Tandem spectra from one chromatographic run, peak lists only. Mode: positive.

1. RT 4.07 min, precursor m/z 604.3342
#Peak m/z	abundance
84.0798	2
89.0583	2
133.0849	4
221.1389	2
440.1841	2
601.3314	3
602.3398	1
604.3353	100

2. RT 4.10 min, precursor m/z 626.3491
#Peak m/z	abundance
477.9887	3
478.9953	4
528.3289	3
541.0077	9
542.0097	4
559.0208	4
622.0302	4
623.0311	100
624.0323	30
626.3468	71

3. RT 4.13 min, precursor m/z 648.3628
#Peak m/z	abundance
89.0591	3
133.0847	2
144.0748	4
221.1383	2
337.1024	7
337.1617	2
338.1051	2
528.3322	2
645.3572	2
648.3607	100

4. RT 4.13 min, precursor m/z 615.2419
#Peak m/z	abundance
152.0707	5
184.0713	6
612.3409	5
615.2428	100

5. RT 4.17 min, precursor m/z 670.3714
#Peak m/z	abundance
120.0783	5
133.0870	3
136.0733	5
144.0751	8
408.3445	4
667.3641	4
670.3754	100

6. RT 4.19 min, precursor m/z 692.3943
#Peak m/z	abundance
70.0652	3
136.0741	4
188.1003	3
299.1773	3
361.2089	4
689.3886	6
692.3869	100

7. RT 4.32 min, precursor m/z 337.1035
#Peak m/z	abundance
319.2372	4
335.1814	100
337.1049	15

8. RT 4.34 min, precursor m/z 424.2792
#Peak m/z	abundance
107.0840	14
114.0650	100
115.0683	13
151.1093	15
155.1055	13
275.1993	21
293.2115	77
294.2106	11
311.2240	11
424.2794	14

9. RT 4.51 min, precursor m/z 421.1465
#Peak m/z	abundance
105.0693	2
133.1031	2
229.0626	2
299.1110	3
419.2422	2
421.1462	100

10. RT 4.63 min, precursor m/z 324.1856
#Peak m/z	abundance
160.9894	100
161.9947	12
165.9907	6
179.0005	70
180.0073	6
197.0107	29
215.0231	8
277.0724	6
295.0814	7
308.1969	6

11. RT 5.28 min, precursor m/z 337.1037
#Peak m/z	abundance
317.2103	13
319.2733	100
320.2861	13
335.1813	94
335.2197	38
337.1059	43

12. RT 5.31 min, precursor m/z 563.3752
#Peak m/z	abundance
447.2762	3
505.3087	3
561.3542	4
563.3746	100

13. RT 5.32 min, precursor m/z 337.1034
#Peak m/z	abundance
181.0496	7
317.2551	10
319.2738	100
320.2743	18
321.2812	8
335.2194	14
335.2681	21
337.1031	34

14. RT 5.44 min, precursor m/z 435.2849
#Peak m/z	abundance
121.0398	12
123.1148	13
136.0619	14
137.0448	20
139.0495	100
140.0501	11
140.0799	7
141.1241	10
433.2548	10
435.2802	60

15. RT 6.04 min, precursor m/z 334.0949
#Peak m/z	abundance
77.0376	3
105.0321	66
106.0356	6
149.0584	100
150.0617	9
160.9895	38
179.0003	21
197.0107	10
249.0417	5
267.0532	3

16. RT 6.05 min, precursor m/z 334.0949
#Peak m/z	abundance
105.0322	71
106.0356	7
149.0583	100
150.0615	9
160.9897	39
179.0002	24
197.0104	11
215.0216	3
249.0423	5
267.0527	3

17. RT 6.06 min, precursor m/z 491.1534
#Peak m/z	abundance
105.0321	63
149.0583	96
160.9896	21
179.0003	13
249.0422	13
334.0946	100
335.0976	11
371.0794	25
475.1061	62
476.1096	18

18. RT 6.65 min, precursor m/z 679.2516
#Peak m/z	abundance
149.0553	3
335.2125	4
337.1023	100
338.1056	22
339.1044	4
365.1333	57
366.1361	14
676.3930	6
676.8956	6
677.4260	6

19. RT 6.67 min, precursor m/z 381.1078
#Peak m/z	abundance
105.0318	62
106.0335	7
107.0833	5
163.0732	100
164.0747	10
319.1890	5
320.1984	5

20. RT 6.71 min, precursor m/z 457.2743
#Peak m/z	abundance
105.0320	3
383.1502	3
419.1758	4
454.1893	11
455.1948	5
457.2752	100

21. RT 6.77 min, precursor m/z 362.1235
#Peak m/z	abundance
105.0313	100
106.0349	7
160.9882	31
163.0728	57
164.0759	7
178.9988	20
197.0099	7
215.0185	3
243.0961	8
323.0545	3

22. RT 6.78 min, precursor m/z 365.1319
#Peak m/z	abundance
105.0310	11
106.0353	2
160.9885	3
163.0723	3
178.9988	1
197.0073	1
243.0956	4
244.0977	1
365.1312	100

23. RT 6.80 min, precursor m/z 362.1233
#Peak m/z	abundance
77.0370	3
105.0313	100
106.0343	9
160.9880	32
163.0725	58
164.0768	5
178.9986	20
197.0092	8
215.0202	4
243.0955	11

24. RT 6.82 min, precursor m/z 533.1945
#Peak m/z	abundance
105.0307	74
149.0568	18
160.9899	12
163.0724	97
301.1055	32
362.1214	66
381.0970	37
399.1082	29
503.1314	100
504.1379	28

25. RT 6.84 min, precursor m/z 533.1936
#Peak m/z	abundance
105.0310	80
160.9882	17
163.0721	99
301.1042	25
362.1220	51
381.0968	44
399.1066	28
503.1321	100
504.1353	32
521.1422	11

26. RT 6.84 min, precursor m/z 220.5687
#Peak m/z	abundance
77.0348	10
93.0002	8
105.0302	100
147.9812	9
160.9879	68
163.0709	5
164.0354	6
178.9984	53
197.0083	17
215.0228	8

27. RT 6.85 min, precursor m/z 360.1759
#Peak m/z	abundance
77.0367	3
105.0311	100
106.0346	6
160.9879	24
163.0721	70
164.0746	4
178.9979	15
197.0089	9
215.0200	3
283.0218	4

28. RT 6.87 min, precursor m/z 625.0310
#Peak m/z	abundance
393.9679	2
455.9821	2
475.9898	2
477.9853	4
540.0016	11
558.0120	4
622.0239	100
622.6882	3
623.0261	21
625.0280	40

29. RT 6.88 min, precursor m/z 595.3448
#Peak m/z	abundance
89.0573	1
133.0831	3
165.0887	1
177.1095	2
247.2009	1
407.2015	1
451.2245	2
593.3372	8
593.6697	6
595.3423	100

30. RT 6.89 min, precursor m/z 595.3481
#Peak m/z	abundance
89.0583	3
121.0631	2
133.0843	4
144.0746	2
177.1114	2
407.2013	2
451.2264	1
593.3404	9
593.6747	6
595.3460	100

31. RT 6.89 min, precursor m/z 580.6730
#Peak m/z	abundance
89.0585	3
133.0843	4
177.1100	2
407.2032	2
451.2325	2
578.3618	4
578.6633	9
578.8644	3
578.9981	8
580.6705	100

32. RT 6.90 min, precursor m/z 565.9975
#Peak m/z	abundance
89.0580	4
121.0629	3
133.0842	4
247.2050	2
407.2019	2
451.2275	2
563.4006	2
563.9888	11
564.3250	8
565.9951	100

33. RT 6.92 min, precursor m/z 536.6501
#Peak m/z	abundance
89.0587	4
121.0637	2
133.0857	4
177.1121	3
271.1531	2
534.3409	10
534.6432	18
534.8429	9
534.9767	16
536.6488	100

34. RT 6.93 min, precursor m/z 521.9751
#Peak m/z	abundance
89.0593	4
121.0635	5
133.0846	4
177.1122	3
407.2072	3
451.2299	4
519.3792	5
519.9681	25
520.3020	20
521.9722	100

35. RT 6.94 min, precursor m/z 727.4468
#Peak m/z	abundance
89.0598	1
121.0650	1
133.0860	2
177.1130	1
247.2086	1
291.2335	1
724.4359	1
724.9362	1
727.4450	100

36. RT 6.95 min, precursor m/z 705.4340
#Peak m/z	abundance
89.0594	1
121.0644	1
133.0867	2
177.1128	1
247.2072	1
291.2339	1
702.4201	1
702.9254	1
705.4316	100

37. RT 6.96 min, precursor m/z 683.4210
#Peak m/z	abundance
89.0596	1
121.0645	1
133.0863	2
177.1124	1
247.2076	1
291.2349	1
640.3633	1
680.4096	1
680.9097	1
683.4179	100

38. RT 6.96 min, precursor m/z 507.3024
#Peak m/z	abundance
89.0591	3
121.0651	8
131.0489	4
133.0844	6
165.0916	5
207.0553	3
233.0695	10
504.3621	4
505.2983	25
507.3018	100

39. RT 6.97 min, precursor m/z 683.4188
#Peak m/z	abundance
89.0599	1
121.0652	1
133.0862	2
177.1137	1
247.2068	1
291.2354	1
680.4085	1
680.9085	1
681.4131	1
683.4178	100

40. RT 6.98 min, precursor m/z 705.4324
#Peak m/z	abundance
89.0600	1
133.0864	2
177.1121	1
247.2088	1
639.3915	1
639.8885	1
702.4230	1
702.9226	1
703.4225	1
705.4310	100

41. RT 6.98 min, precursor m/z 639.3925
#Peak m/z	abundance
89.0595	1
121.0648	1
133.0868	1
177.1139	1
247.2070	1
596.3358	1
636.3792	2
636.8835	1
637.3835	1
639.3907	100

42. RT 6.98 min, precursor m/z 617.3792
#Peak m/z	abundance
89.0595	1
121.0644	1
133.0867	2
247.2077	1
477.9950	1
540.0143	3
558.0248	1
614.3678	2
614.8706	1
617.3769	100

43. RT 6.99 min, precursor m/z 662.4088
#Peak m/z	abundance
89.0596	2
133.0857	5
247.2066	3
658.9058	2
659.4008	2
662.4072	100

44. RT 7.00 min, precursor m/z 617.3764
#Peak m/z	abundance
89.0598	1
133.0853	1
455.9933	1
475.9970	1
477.9935	1
540.0114	4
558.0220	1
614.3672	2
614.8679	1
617.3748	100

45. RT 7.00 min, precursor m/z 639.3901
#Peak m/z	abundance
89.0602	1
121.0647	1
133.0861	1
247.2071	1
291.2321	1
573.3521	1
636.3749	2
636.8802	1
637.3804	1
639.3885	100

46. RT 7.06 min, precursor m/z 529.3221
#Peak m/z	abundance
71.0871	1
121.0664	3
177.1127	2
247.2054	2
526.3131	2
526.6511	3
526.8182	1
526.9908	4
527.3121	4
529.3218	100

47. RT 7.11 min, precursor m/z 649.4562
#Peak m/z	abundance
133.0841	1
337.1050	1
385.1851	1
646.3972	4
646.8997	3
647.4067	2
649.4567	100

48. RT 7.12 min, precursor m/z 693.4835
#Peak m/z	abundance
133.0847	2
177.1155	1
379.1537	2
385.1829	1
661.3943	2
690.4229	44
690.9229	40
691.4276	20
691.9274	5
693.4835	100

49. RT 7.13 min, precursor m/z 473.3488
#Peak m/z	abundance
472.3008	1
472.7989	1
473.3490	100

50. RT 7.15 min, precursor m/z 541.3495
#Peak m/z	abundance
85.1014	1
89.0572	1
133.0856	2
177.1148	1
538.3412	2
538.8418	1
539.3448	1
541.3501	100

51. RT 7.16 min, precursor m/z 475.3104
#Peak m/z	abundance
472.3012	2
473.3490	100
475.3092	55

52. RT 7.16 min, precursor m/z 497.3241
#Peak m/z	abundance
89.0595	2
133.0848	1
177.1129	1
379.1559	1
397.1773	1
415.1895	1
494.3176	3
494.8188	2
495.3265	1
497.3231	100

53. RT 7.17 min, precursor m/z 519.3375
#Peak m/z	abundance
516.3281	3
516.8310	2
517.3755	65
519.3362	100

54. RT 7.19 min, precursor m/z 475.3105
#Peak m/z	abundance
89.0591	1
133.0861	2
472.2999	4
472.8034	3
473.3489	61
475.3102	100

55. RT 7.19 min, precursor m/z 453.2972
#Peak m/z	abundance
89.0575	2
133.0853	3
207.0546	1
233.0714	1
275.1095	1
277.0972	1
450.2873	7
450.7892	5
451.2912	1
453.2961	100

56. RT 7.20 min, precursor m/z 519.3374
#Peak m/z	abundance
89.0592	1
133.0856	1
516.3286	3
516.3807	1
516.8290	2
517.3770	21
519.3369	100

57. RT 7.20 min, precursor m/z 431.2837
#Peak m/z	abundance
89.0605	5
133.0851	2
277.0933	2
428.2723	5
428.7748	7
429.3213	100
431.2824	80

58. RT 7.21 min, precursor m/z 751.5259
#Peak m/z	abundance
751.5256	100

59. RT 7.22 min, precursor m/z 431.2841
#Peak m/z	abundance
89.0590	5
133.0864	3
145.0164	2
163.0318	2
233.0711	1
428.2736	6
428.7759	13
429.2798	4
429.3199	31
431.2829	100

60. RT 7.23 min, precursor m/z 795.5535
#Peak m/z	abundance
795.5528	100

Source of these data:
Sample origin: Homo sapiens
Mass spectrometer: maXis
Preparation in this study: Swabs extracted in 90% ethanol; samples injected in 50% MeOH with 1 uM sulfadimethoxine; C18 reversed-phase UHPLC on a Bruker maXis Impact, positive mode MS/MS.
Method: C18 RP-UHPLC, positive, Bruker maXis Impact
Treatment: after probiotic supplement
Material: vaginal swab
Clinical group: pregnant
Study: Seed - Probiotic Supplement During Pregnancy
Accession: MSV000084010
